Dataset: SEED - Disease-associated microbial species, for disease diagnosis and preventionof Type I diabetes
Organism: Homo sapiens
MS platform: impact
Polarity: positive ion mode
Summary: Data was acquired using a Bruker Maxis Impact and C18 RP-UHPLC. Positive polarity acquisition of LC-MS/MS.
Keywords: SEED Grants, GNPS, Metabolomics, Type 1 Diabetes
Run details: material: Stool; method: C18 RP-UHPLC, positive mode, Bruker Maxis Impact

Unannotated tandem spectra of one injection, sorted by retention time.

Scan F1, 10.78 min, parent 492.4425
Mz = { 158.960,474.391,476.412,489.353,489.413,490.302,490.363,490.424,492.444 };
intensity = { 17,10,15,26,87,11,55,142,999 };

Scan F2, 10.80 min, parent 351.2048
Mz = { 349.184,351.205 };
intensity = { 192,999 };

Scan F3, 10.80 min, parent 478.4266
Mz = { 90.974,460.379,462.410,463.392,475.293,476.412,478.425 };
intensity = { 24,25,50,23,37,253,999 };

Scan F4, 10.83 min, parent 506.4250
Mz = { 256.295,386.366,486.389,488.410,489.413,490.428,491.432,492.426,503.422,503.488,504.331,504.416,506.423 };
intensity = { 23,84,33,70,35,596,165,36,58,23,24,170,999 };

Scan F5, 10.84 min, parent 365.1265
Mz = { 90.974,105.032,158.960,226.944,243.094,349.192,363.205,365.127 };
intensity = { 340,29,270,52,83,28,46,999 };

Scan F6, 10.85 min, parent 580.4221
Mz = { 83.085,135.115,152.140,163.034,164.915,167.066,181.045,194.075,195.059,195.083,196.090,207.098,210.108,232.092,264.261,325.205,386.371,387.371,424.409,562.412,563.401,564.401,564.521,565.521,577.394,577.460,578.480,580.421 };
intensity = { 7,9,11,34,7,45,8,31,38,79,24,7,16,7,7,18,48,15,9,31,60,16,12,7,16,46,52,999 };

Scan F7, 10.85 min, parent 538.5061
Mz = { 93.066,109.098,129.983,201.085,224.231,225.233,236.232,237.233,252.263,253.265,254.239,264.262,265.265,265.961,282.273,283.274,284.281,502.483,520.494,521.498,535.449,536.437,536.599 };
intensity = { 10,11,14,22,23,11,126,40,131,29,20,999,251,11,237,36,11,13,36,14,23,42,65 };

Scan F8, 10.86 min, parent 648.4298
Mz = { 331.201,333.194,337.095,338.101,361.224,389.241,447.278,505.320,534.417,535.423,563.363,621.393,628.744,629.077,629.414,629.755,645.490,645.557,646.490,648.427 };
intensity = { 5,5,134,24,6,6,8,7,19,8,9,5,60,53,32,9,29,6,22,999 };

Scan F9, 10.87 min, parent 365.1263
Mz = { 90.974,105.031,158.960,226.944,243.090,249.135,349.186,363.205,365.126 };
intensity = { 223,29,217,56,47,21,18,38,999 };

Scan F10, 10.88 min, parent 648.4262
Mz = { 337.096,338.100,389.237,438.279,447.279,534.419,535.418,628.745,629.080,629.414,629.752,645.490,646.495,646.536,648.427 };
intensity = { 109,14,5,6,7,17,6,38,39,16,7,18,15,8,999 };

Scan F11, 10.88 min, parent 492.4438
Mz = { 85.099,112.083,242.278,386.362,475.400,476.404,489.353,489.416,490.361,490.424,492.444 };
intensity = { 10,5,6,5,6,7,13,58,22,100,999 };

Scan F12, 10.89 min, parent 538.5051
Mz = { 90.975,129.983,201.085,224.231,226.945,236.232,237.234,252.262,253.265,254.243,256.257,264.204,264.262,265.265,266.271,282.272,283.276,337.098,517.442,520.494,521.506,535.450,536.458,536.600 };
intensity = { 15,24,36,17,11,97,20,125,20,21,13,14,999,238,21,155,39,11,11,60,28,31,64,72 };

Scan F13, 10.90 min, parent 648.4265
Mz = { 337.095,338.097,447.281,534.418,628.742,629.081,629.414,645.484,646.513,648.427 };
intensity = { 64,8,7,9,18,13,7,7,6,999 };

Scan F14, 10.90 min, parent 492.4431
Mz = { 240.914,242.281,489.350,489.415,490.425,492.444 };
intensity = { 5,6,17,46,104,999 };

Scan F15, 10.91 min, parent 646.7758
Mz = { 317.165,331.199,337.096,389.241,409.258,438.278,447.284,467.295,496.317,505.320,534.419,535.425,563.366,621.401,628.747,629.074,629.412,643.476,644.487 };
intensity = { 254,102,999,132,137,154,133,111,91,110,262,103,99,132,215,198,97,188,145 };

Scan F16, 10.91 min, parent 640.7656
Mz = { 117.088,317.165,342.213,351.212,371.234,380.238,380.737,389.243,409.255,409.756,438.275,438.778,447.279,467.297,467.796,496.319,496.814,505.320,525.339,563.362,621.401,637.452,637.527,638.077,638.413,638.528,638.744,639.084 };
intensity = { 98,316,136,103,86,214,88,182,219,113,268,99,280,253,98,168,86,108,80,85,93,98,121,775,999,149,456,215 };

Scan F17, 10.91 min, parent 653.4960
Mz = { 226.944,275.154,289.169,337.096,338.101,339.099,345.224,346.239,347.243,348.253,513.465,586.442,586.502,587.506,588.509,628.745,629.081,629.413,629.751,630.076,649.099,649.433,649.767,650.099,650.444,651.375,651.480,653.495 };
intensity = { 43,33,14,999,204,22,17,63,22,19,14,14,115,44,21,140,182,108,47,13,17,22,87,73,35,17,369,558 };

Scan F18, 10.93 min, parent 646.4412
Mz = { 117.089,317.163,318.164,331.200,337.095,371.230,380.232,389.241,409.256,409.760,438.279,438.776,447.282,467.295,467.798,496.316,505.320,534.418,563.360,621.400,643.476,644.487 };
intensity = { 210,449,138,154,999,143,185,212,399,153,217,138,416,299,148,235,255,305,244,324,441,304 };

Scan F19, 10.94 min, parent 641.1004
Mz = { 186.118,313.189,317.164,331.203,342.208,351.216,371.229,380.238,380.738,389.240,409.256,409.761,438.275,438.778,447.282,467.297,467.803,496.319,505.326,525.344,621.399,638.073,638.414,638.530,638.746,638.943,639.082,639.489 };
intensity = { 154,155,402,156,163,209,231,356,225,440,395,245,430,193,444,548,199,346,214,325,194,932,999,177,688,181,313,376 };

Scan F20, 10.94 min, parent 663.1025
Mz = { 117.087,158.959,226.944,239.119,389.239,409.257,447.280,467.300,496.314,505.316,525.333,563.362,621.402,638.079,638.412,648.090,648.434,659.483,660.453,660.517,660.946,661.380,661.474,663.103 };
intensity = { 28,41,57,36,73,38,60,26,26,46,24,28,48,34,40,77,32,32,117,104,93,50,127,999 };

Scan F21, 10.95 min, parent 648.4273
Mz = { 337.096,648.427 };
intensity = { 18,999 };

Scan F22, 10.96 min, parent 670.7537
Mz = { 226.944,647.412,647.755,647.945,648.093,648.252,648.427,648.762,649.097,649.432,649.766,667.439,667.673,667.926,668.099,668.178,668.437 };
intensity = { 23,11,14,12,866,11,999,633,267,101,25,15,19,19,11,11,16 };

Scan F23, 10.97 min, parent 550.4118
Mz = { 95.084,128.140,133.024,135.113,137.056,149.128,164.066,165.051,165.075,166.080,180.099,203.090,264.262,265.262,337.095,386.367,387.367,519.390,520.399,532.402,533.393,534.394,534.512,547.369,547.453,548.368,548.458,550.412 };
intensity = { 9,10,22,10,29,7,8,16,34,13,7,7,11,12,10,50,18,18,7,27,34,21,12,7,18,8,24,999 };

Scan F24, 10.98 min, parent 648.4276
Mz = { 337.096,648.427 };
intensity = { 17,999 };

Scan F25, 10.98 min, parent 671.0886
Mz = { 226.943,647.424,647.968,648.094,648.427,648.761,649.096,649.432,649.768,667.443,667.672,667.769,667.925,668.115,668.439,668.483,669.490 };
intensity = { 12,12,17,957,999,671,316,124,28,16,12,12,17,14,15,16,24 };

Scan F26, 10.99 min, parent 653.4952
Mz = { 158.961,226.945,243.934,247.158,275.155,330.239,337.096,338.099,339.098,346.240,347.245,369.230,513.469,586.503,587.510,628.744,629.083,629.418,648.760,649.096,649.430,649.766,650.100,650.428,650.512,651.480,651.556,653.496 };
intensity = { 19,52,14,21,61,14,853,182,18,55,17,21,17,246,63,24,22,15,25,36,48,177,189,62,37,355,50,999 };

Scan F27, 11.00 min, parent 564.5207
Mz = { 90.975,158.960,226.945,227.945,249.141,250.142,250.247,252.261,253.267,262.246,263.251,264.262,265.265,266.266,280.214,280.260,281.253,282.272,283.276,528.510,546.511,547.515,548.526,561.382,561.436,561.474,561.532,562.457 };
intensity = { 96,340,446,24,108,36,56,118,43,524,71,999,231,17,17,83,18,138,52,20,49,48,21,45,76,104,23,278 };

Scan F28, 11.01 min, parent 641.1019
Mz = { 117.088,175.129,313.189,331.202,342.211,351.215,371.229,380.237,389.240,409.258,409.758,438.276,438.778,447.281,467.299,467.801,496.320,496.822,505.322,525.337,554.361,563.362,621.401,638.075,638.423,638.747,638.934,639.434 };
intensity = { 588,339,265,295,318,414,259,999,811,951,521,871,487,793,957,331,488,275,425,452,307,289,336,336,464,323,281,253 };

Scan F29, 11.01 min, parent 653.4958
Mz = { 158.960,223.124,226.947,243.939,275.155,276.156,315.149,337.096,338.101,345.233,346.240,369.234,513.453,553.413,586.503,587.503,628.745,629.077,648.427,648.764,649.091,649.428,649.768,650.100,650.435,650.504,651.480,653.497 };
intensity = { 19,19,63,14,60,13,23,639,133,13,25,15,13,28,150,44,20,16,15,18,39,52,159,200,67,33,343,999 };

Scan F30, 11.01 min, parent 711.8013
Mz = { 90.974,158.959,226.949,347.244,365.127,366.128,367.127,399.201,401.218,402.233,408.251,429.253,453.296,586.503,648.097,648.432,667.774,691.774,694.967,695.211,695.480,708.477,708.534,709.474,709.725,709.973,710.229,711.800 };
intensity = { 19,25,46,30,54,75,24,35,225,22,19,20,21,26,60,118,23,33,28,21,26,140,52,284,320,281,123,999 };

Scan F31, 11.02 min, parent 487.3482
Mz = { 90.975,100.109,158.961,216.915,226.946,484.448,485.269,485.341,485.381,487.349 };
intensity = { 93,208,59,69,29,22,21,38,35,999 };

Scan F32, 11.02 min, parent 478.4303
Mz = { 158.961,205.077,462.397,463.399,475.301,475.392,475.789,476.290,476.413,478.428 };
intensity = { 34,31,61,26,62,39,31,38,487,999 };

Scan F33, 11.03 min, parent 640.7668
Mz = { 117.088,175.128,186.121,233.172,313.189,331.201,351.217,371.234,380.238,380.738,389.241,409.258,409.760,438.278,438.781,447.281,448.284,467.298,467.801,496.318,496.820,505.324,525.341,525.842,554.360,563.361,621.404,638.425 };
intensity = { 495,331,243,220,297,291,521,343,793,361,732,999,471,880,445,851,224,753,472,761,265,401,434,241,334,244,250,405 };

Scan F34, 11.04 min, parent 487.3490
Mz = { 90.975,100.110,158.960,216.915,217.077,226.947,485.340,487.349 };
intensity = { 40,172,44,33,32,61,43,999 };

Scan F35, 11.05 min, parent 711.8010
Mz = { 226.944,265.957,349.261,365.126,366.129,399.205,401.221,402.225,648.089,648.429,648.765,667.446,667.768,691.438,691.781,692.107,695.213,695.462,695.709,708.483,708.560,709.134,709.476,709.570,709.719,709.976,710.222,711.799 };
intensity = { 57,23,22,39,63,20,248,45,112,125,52,32,21,34,59,37,70,59,45,123,65,22,294,67,320,239,186,999 };

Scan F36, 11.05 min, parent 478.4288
Mz = { 90.975,462.395,475.294,475.804,476.297,476.414,478.430 };
intensity = { 35,44,73,71,39,533,999 };

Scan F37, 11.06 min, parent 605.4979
Mz = { 129.984,197.972,226.945,265.954,293.203,294.204,295.216,296.219,305.240,321.231,322.235,323.248,324.252,325.255,333.270,347.247,365.128,602.490,603.483,605.498 };
intensity = { 13,5,14,15,66,16,57,15,17,55,10,218,52,7,5,6,6,16,226,999 };

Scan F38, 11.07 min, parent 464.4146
Mz = { 90.974,158.960,226.946,462.398,464.415 };
intensity = { 35,24,19,194,999 };

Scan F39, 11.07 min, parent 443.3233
Mz = { 129.983,158.962,179.065,259.027,315.089,333.100,337.098,389.160,440.403,441.309,443.324 };
intensity = { 21,25,50,28,121,47,50,87,21,33,999 };

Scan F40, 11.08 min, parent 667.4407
Mz = { 90.974,158.960,226.946,387.244,629.498,648.095,648.199,648.428,648.541,648.610,648.763,649.097,649.432,649.764,663.457,664.454,664.562,665.458,665.506,665.545,665.936,667.441 };
intensity = { 11,13,47,12,19,999,11,887,10,15,529,207,46,19,13,95,12,41,28,22,21,670 };

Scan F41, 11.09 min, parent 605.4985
Mz = { 129.982,158.960,226.946,265.956,293.201,294.205,295.218,296.221,305.237,321.232,323.249,324.251,325.256,347.252,602.478,603.403,603.484,605.499 };
intensity = { 15,10,10,18,55,8,73,15,13,16,204,43,8,5,23,11,152,999 };

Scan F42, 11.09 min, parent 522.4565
Mz = { 139.107,158.959,270.312,502.426,503.421,504.323,504.446,505.449,506.450,519.325,519.421,519.463,519.823,520.338,520.406,520.572,522.455 };
intensity = { 10,8,9,10,7,14,700,283,36,24,10,17,9,13,170,40,999 };

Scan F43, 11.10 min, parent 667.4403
Mz = { 90.973,158.960,226.946,319.218,383.209,409.259,409.762,496.328,629.497,647.927,648.094,648.232,648.295,648.429,648.553,648.763,649.001,649.101,649.431,663.759,664.454,665.456,665.940,667.442 };
intensity = { 9,15,26,11,10,10,7,9,12,9,652,9,8,671,7,326,8,122,22,12,73,27,34,999 };

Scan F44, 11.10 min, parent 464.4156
Mz = { 90.975,158.960,226.946,461.363,462.331,462.399,464.415 };
intensity = { 19,29,14,10,12,244,999 };

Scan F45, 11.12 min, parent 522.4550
Mz = { 270.309,502.432,504.446,505.449,506.455,507.455,519.325,519.465,519.823,520.411,520.441,520.571,522.456 };
intensity = { 13,13,713,289,45,8,25,16,11,56,68,39,999 };

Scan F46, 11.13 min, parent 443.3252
Mz = { 129.985,179.065,259.026,315.086,333.098,389.162,441.263,441.306,443.324 };
intensity = { 31,64,26,47,27,85,23,37,999 };

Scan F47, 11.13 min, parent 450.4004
Mz = { 90.974,107.966,158.961,177.046,447.286,448.388,450.401 };
intensity = { 27,21,30,16,18,50,999 };

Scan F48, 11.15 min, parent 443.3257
Mz = { 90.974,106.948,129.985,179.064,259.028,333.103,343.157,389.159,390.165,441.312,443.325 };
intensity = { 34,18,18,34,51,36,27,80,21,38,999 };

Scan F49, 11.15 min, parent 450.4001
Mz = { 90.976,107.965,158.960,447.457,448.278,448.383,450.400 };
intensity = { 27,23,49,23,17,73,999 };

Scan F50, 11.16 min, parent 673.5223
Mz = { 129.987,158.961,197.971,226.944,265.956,337.098,347.266,359.213,361.191,361.223,362.234,363.242,365.129,648.095,648.315,648.430,648.763,648.979,649.097,649.383,649.432,649.767,656.412,670.447,670.501,670.550,671.509,673.522 };
intensity = { 22,18,20,44,40,21,12,15,14,19,15,46,60,835,17,999,630,14,264,12,93,18,13,15,54,29,224,939 };

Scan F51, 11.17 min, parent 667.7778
Mz = { 438.278,621.404,648.094,648.430,648.764,649.099,664.454,665.465,666.192,667.777 };
intensity = { 5,5,45,41,19,9,9,6,6,999 };
